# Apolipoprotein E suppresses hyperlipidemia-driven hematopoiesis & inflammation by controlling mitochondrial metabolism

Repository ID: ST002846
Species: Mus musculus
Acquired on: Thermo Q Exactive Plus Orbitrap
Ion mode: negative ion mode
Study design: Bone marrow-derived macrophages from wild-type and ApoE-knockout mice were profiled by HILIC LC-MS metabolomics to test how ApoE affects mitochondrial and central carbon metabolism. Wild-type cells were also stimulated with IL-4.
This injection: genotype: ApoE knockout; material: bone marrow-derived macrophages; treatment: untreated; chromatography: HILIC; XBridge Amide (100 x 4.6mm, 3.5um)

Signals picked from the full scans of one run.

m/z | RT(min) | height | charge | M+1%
132.9466 | 6.82 | 4.7e5 | - | -
208.9910 | 6.82 | 1.6e5 | - | -
225.9995 | 6.82 | 1.4e5 | - | -
207.9947 | 6.82 | 1.2e5 | - | -
176.9812 | 6.82 | 1.1e5 | - | -
357.0622 | 6.82 | 1.1e5 | - | -
166.8606 | 6.82 | 9.0e4 | - | -
168.8578 | 6.82 | 8.9e4 | - | -
139.0013 | 6.82 | 7.6e4 | - | -
152.8838 | 6.82 | 7.3e4 | - | -
179.8607 | 6.82 | 7.2e4 | - | -
182.8569 | 6.82 | 6.1e4 | - | -
184.8318 | 6.82 | 5.2e4 | - | -
116.9726 | 6.85 | 1.0e6 | 1 | 2
132.8865 | 6.85 | 4.2e5 | - | -
218.9713 | 6.85 | 2.2e5 | - | -
192.9587 | 6.85 | 2.1e5 | - | -
278.9381 | 6.85 | 1.6e5 | 1 | 32
134.9436 | 6.85 | 1.5e5 | - | -
194.9558 | 6.85 | 8.6e4 | - | -
238.9128 | 6.85 | 7.2e4 | - | -
119.0310 | 6.85 | 7.1e4 | - | -
220.9681 | 6.85 | 6.2e4 | - | -
178.9785 | 6.85 | 5.1e4 | - | -
182.9947 | 6.85 | 4.5e4 | - | -
241.9650 | 6.85 | 4.2e4 | - | -
182.8347 | 6.85 | 3.9e4 | - | -
165.9837 | 6.85 | 3.1e4 | - | -
173.9681 | 6.88 | 9.5e5 | - | -
130.9574 | 6.88 | 7.5e5 | - | -
199.9645 | 6.88 | 5.6e5 | - | -
164.9841 | 6.88 | 4.7e5 | - | -
175.9648 | 6.88 | 3.7e5 | 1 | 12
163.9878 | 6.88 | 2.5e5 | - | -
168.9143 | 6.88 | 1.5e5 | - | -
217.9750 | 6.88 | 1.1e5 | - | -
286.9683 | 6.88 | 1.0e5 | - | -
170.9115 | 6.88 | 9.2e4 | - | -
277.9418 | 6.88 | 8.7e4 | - | -
134.8838 | 6.88 | 6.8e4 | - | -
285.9720 | 6.88 | 6.7e4 | - | -
198.9680 | 6.88 | 6.6e4 | - | -
266.9976 | 6.88 | 6.0e4 | - | -
243.9712 | 6.88 | 4.6e4 | - | -
131.9570 | 6.88 | 4.2e4 | - | -
178.9584 | 6.88 | 3.9e4 | - | -
162.9914 | 6.88 | 3.7e4 | - | -
275.0359 | 6.88 | 3.6e4 | - | -
252.0016 | 6.91 | 6.7e4 | - | -
70.9462 | 6.94 | 7.0e5 | - | -
173.0044 | 6.94 | 3.3e5 | - | -
91.0303 | 6.94 | 1.3e5 | - | -
133.8872 | 6.94 | 3.6e4 | - | -
157.0369 | 6.97 | 6.9e5 | 1 | 6
175.0014 | 6.97 | 1.2e5 | - | -
193.0135 | 6.97 | 8.2e4 | - | -
195.0107 | 6.97 | 3.0e4 | - | -
144.8788 | 6.97 | 2.7e4 | - | -
349.0363 | 7.00 | 3.7e4 | - | -
114.0309 | 7.00 | 2.8e4 | - | -
94.9252 | 7.03 | 1.1e6 | - | -
99.9258 | 7.06 | 7.3e4 | - | -
185.0224 | 7.06 | 2.7e4 | - | -
159.9471 | 7.08 | 1.0e5 | - | -
96.9874 | 7.11 | 1.1e6 | - | -
160.9078 | 7.11 | 2.8e4 | - | -
139.9847 | 7.14 | 1.1e5 | - | -
157.0275 | 7.17 | 7.3e4 | - | -
159.0245 | 7.21 | 3.0e4 | - | -
115.0402 | 7.26 | 6.2e5 | 1 | 5
132.8680 | 7.32 | 8.0e5 | - | -
151.0263 | 7.32 | 1.7e5 | - | -
203.0828 | 7.35 | 6.3e4 | - | -
357.0621 | 7.35 | 6.2e4 | - | -
164.0719 | 7.38 | 4.6e5 | 1 | 10
423.1238 | 7.38 | 1.4e5 | - | -
409.3210 | 7.38 | 5.3e4 | - | -
676.3380 | 7.38 | 5.0e4 | - | -
302.9284 | 7.38 | 3.9e4 | - | -
355.9197 | 7.38 | 2.7e4 | - | -
328.4847 | 7.41 | 2.3e5 | - | -
498.3250 | 7.41 | 1.9e5 | - | -
381.4878 | 7.41 | 7.7e4 | - | -
459.1002 | 7.41 | 7.4e4 | - | -
239.0595 | 7.41 | 7.4e4 | - | -
443.9904 | 7.41 | 5.5e4 | - | -
202.0456 | 7.41 | 4.3e4 | - | -
695.6702 | 7.41 | 4.0e4 | - | -
479.3258 | 7.41 | 3.0e4 | - | -
243.1239 | 7.44 | 1.4e5 | - | -
200.0485 | 7.47 | 1.2e5 | - | -
801.3432 | 7.47 | 3.4e4 | - | -
197.9733 | 7.49 | 4.2e5 | - | -
174.0460 | 7.49 | 2.6e5 | - | -
176.0430 | 7.49 | 1.6e5 | - | -
501.6537 | 7.49 | 6.8e4 | - | -
446.6538 | 7.49 | 5.7e4 | - | -
195.9763 | 7.52 | 1.0e6 | - | -
144.9701 | 7.52 | 4.1e5 | - | -
108.9198 | 7.52 | 1.6e5 | - | -
460.9928 | 7.52 | 1.0e5 | - | -
384.4834 | 7.52 | 7.4e4 | - | -
658.6684 | 7.52 | 7.0e4 | - | -
332.4787 | 7.52 | 6.8e4 | - | -
305.9769 | 7.52 | 6.2e4 | - | -
677.6694 | 7.52 | 4.3e4 | - | -
586.6645 | 7.52 | 3.5e4 | - | -
406.9911 | 7.52 | 3.4e4 | - | -
391.9781 | 7.52 | 2.7e4 | - | -
356.9834 | 7.55 | 2.2e5 | - | -
694.0061 | 7.55 | 1.7e5 | - | -
428.3201 | 7.55 | 1.0e5 | - | -
516.6582 | 7.55 | 9.9e4 | - | -
517.3241 | 7.55 | 8.3e4 | - | -
697.3341 | 7.55 | 7.7e4 | - | -
445.3223 | 7.55 | 7.5e4 | - | -
730.0062 | 7.55 | 6.5e4 | - | -
428.9853 | 7.55 | 5.6e4 | - | -
642.3315 | 7.55 | 5.5e4 | - | -
409.1081 | 7.55 | 5.1e4 | - | -
698.0005 | 7.55 | 4.8e4 | - | -
380.4895 | 7.55 | 4.4e4 | - | -
766.0096 | 7.55 | 4.3e4 | - | -
463.6545 | 7.55 | 4.3e4 | - | -
514.9940 | 7.55 | 3.9e4 | - | -
675.6729 | 7.55 | 3.3e4 | - | -
439.4838 | 7.55 | 3.0e4 | - | -
605.6633 | 7.55 | 2.9e4 | - | -
463.9882 | 7.58 | 1.4e5 | - | -
496.9936 | 7.58 | 1.3e5 | - | -
358.9805 | 7.58 | 8.9e4 | - | -
152.0024 | 7.58 | 8.1e4 | - | -
225.9996 | 7.58 | 5.3e4 | - | -
479.9913 | 7.58 | 5.2e4 | - | -
677.0047 | 7.58 | 5.1e4 | - | -
302.9813 | 7.58 | 5.1e4 | - | -
498.6581 | 7.58 | 4.5e4 | - | -
836.5166 | 7.58 | 4.4e4 | 2 | 144
447.3190 | 7.58 | 4.3e4 | - | -
766.6760 | 7.58 | 3.8e4 | - | -
657.3379 | 7.58 | 3.7e4 | - | -
597.4953 | 7.58 | 3.6e4 | - | -
462.3236 | 7.58 | 3.6e4 | - | -
359.9788 | 7.58 | 3.3e4 | - | -
300.9838 | 7.58 | 3.0e4 | - | -
61.9902 | 7.61 | 1.3e5 | - | -
490.4897 | 7.61 | 1.2e5 | - | -
500.9877 | 7.61 | 8.5e4 | - | -
299.9858 | 7.61 | 8.5e4 | - | -
437.4867 | 7.61 | 8.3e4 | - | -
458.1066 | 7.61 | 8.2e4 | - | -
552.6587 | 7.61 | 7.4e4 | - | -
410.9848 | 7.61 | 7.1e4 | - | -
659.3348 | 7.61 | 6.0e4 | - | -
835.3485 | 7.61 | 5.1e4 | - | -
802.6765 | 7.61 | 4.6e4 | - | -
487.4942 | 7.61 | 4.2e4 | - | -
767.3417 | 7.61 | 4.2e4 | - | -
661.3315 | 7.61 | 3.5e4 | - | -
147.0493 | 7.61 | 3.4e4 | - | -
542.4938 | 7.61 | 2.9e4 | - | -
193.9792 | 7.64 | 8.1e5 | - | -
89.9698 | 7.64 | 7.3e5 | - | -
123.9494 | 7.64 | 2.6e5 | - | -
248.9795 | 7.64 | 1.9e5 | - | -
106.9228 | 7.64 | 1.9e5 | - | -
695.3376 | 7.64 | 1.7e5 | - | -
250.9764 | 7.64 | 1.3e5 | - | -
489.4911 | 7.64 | 1.1e5 | - | -
199.9704 | 7.64 | 1.1e5 | - | -
353.9877 | 7.64 | 8.8e4 | - | -
62.9853 | 7.64 | 7.3e4 | - | -
492.4864 | 7.64 | 6.9e4 | - | -
658.0024 | 7.64 | 5.9e4 | - | -
678.3360 | 7.64 | 5.8e4 | - | -
429.6513 | 7.64 | 5.6e4 | - | -
464.3201 | 7.64 | 5.0e4 | - | -
252.9735 | 7.64 | 4.8e4 | - | -
784.3422 | 7.64 | 4.8e4 | - | -
425.6573 | 7.64 | 4.5e4 | - | -
146.9672 | 7.64 | 4.4e4 | - | -
606.3281 | 7.64 | 4.3e4 | - | -
783.6766 | 7.64 | 4.1e4 | - | -
642.9975 | 7.64 | 3.8e4 | - | -
172.0698 | 7.64 | 3.3e4 | - | -
128.0298 | 7.66 | 2.3e5 | - | -
838.0145 | 7.66 | 1.7e5 | 1 | 31
499.6562 | 7.66 | 1.7e5 | - | -
63.9926 | 7.66 | 1.5e5 | - | -
515.9930 | 7.66 | 1.3e5 | 1 | 51
128.0290 | 7.66 | 1.1e5 | - | -
128.0755 | 7.66 | 9.4e4 | - | -
783.0128 | 7.66 | 8.0e4 | - | -
444.6563 | 7.66 | 7.6e4 | - | -
62.0016 | 7.66 | 7.6e4 | - | -
481.3229 | 7.66 | 7.0e4 | - | -
660.6655 | 7.66 | 6.5e4 | - | -
128.0515 | 7.66 | 6.4e4 | - | -
836.6830 | 7.66 | 6.3e4 | 3 | 99
640.3347 | 7.66 | 5.3e4 | - | -
